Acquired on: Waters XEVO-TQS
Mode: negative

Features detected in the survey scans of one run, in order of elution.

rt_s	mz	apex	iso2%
369	292.889	9.5e5	-
369	135.655	7.3e5	-
372	158.639	1.6e6	-
372	256.014	1.6e6	-
372	114.656	1.0e6	-
372	478.915	9.8e5	-
372	127.588	6.2e5	-
374	168.819	1.5e6	-
374	252.941	1.1e6	-
374	220.740	8.7e5	-
374	498.311	6.3e5	-
377	195.196	1.6e6	-
377	232.903	1.4e6	-
377	216.514	1.3e6	-
377	125.988	1.2e6	-
377	214.978	1.1e6	-
377	340.965	8.3e5	-
377	76.945	7.4e5	-
379	498.631	1.5e6	-
379	286.743	1.3e6	-
379	264.721	1.0e6	-
382	146.923	1.6e6	-
382	269.074	1.6e6	-
382	498.695	1.6e6	-
382	92.823	1.4e6	-
382	146.667	1.2e6	-
382	451.326	1.2e6	-
382	499.015	9.7e5	-
382	451.070	8.5e5	-
385	93.208	1.6e6	-
385	450.878	1.5e6	-
385	256.398	1.3e6	-
385	266.513	1.1e6	-
385	146.539	1.0e6	-
385	179.575	1.0e6	-
385	422.456	8.8e5	-
387	95.320	1.7e6	-
387	128.037	1.5e6	-
387	264.977	1.5e6	-
387	227.142	8.7e5	-
390	498.823	1.4e6	-
390	120.546	1.0e6	-
390	158.703	9.0e5	-
390	249.100	7.6e5	-
393	146.603	1.3e6	-
393	210.817	1.3e6	-
393	136.040	1.3e6	-
393	268.818	1.2e6	-
393	123.619	1.0e6	-
393	156.719	7.2e5	-
395	117.025	1.5e6	-
395	499.143	1.3e6	-
398	128.101	1.4e6	-
398	137.192	1.3e6	-
398	200.701	1.3e6	-
398	168.691	1.2e6	-
398	118.561	1.2e6	-
398	116.576	1.1e6	-
398	147.051	1.0e6	-
401	169.011	1.5e6	-
401	116.640	1.3e6	-
401	255.950	1.1e6	-
401	256.526	1.0e6	-
401	196.540	8.8e5	-
401	156.783	6.4e5	-
403	147.179	1.5e6	-
403	169.203	1.4e6	-
403	169.139	1.2e6	-
403	76.689	1.0e6	-
403	265.169	8.9e5	-
406	250.765	1.4e6	-
406	256.334	1.2e6	-
406	313.822	1.2e6	-
406	156.847	1.2e6	-
406	146.923	1.1e6	-
406	165.426	9.0e5	-
408	173.300	1.6e6	-
408	266.897	1.4e6	-
408	172.404	1.2e6	-
408	134.695	1.1e6	-
408	116.704	9.8e5	-
408	161.072	9.1e5	-
411	450.942	1.2e6	-
411	256.078	1.1e6	-
411	127.909	9.2e5	-
414	197.116	1.7e6	-
414	76.817	1.3e6	-
414	127.845	1.1e6	-
414	283.606	1.0e6	-
416	124.003	1.3e6	-
416	180.343	1.3e6	-
416	136.168	1.1e6	-
416	266.641	1.0e6	-
419	127.781	1.4e6	-
419	478.595	9.2e5	-
419	691.107	7.7e5	-
422	264.657	1.6e6	-
422	325.217	1.2e6	-
422	115.232	9.8e5	-
422	451.070	9.4e5	-
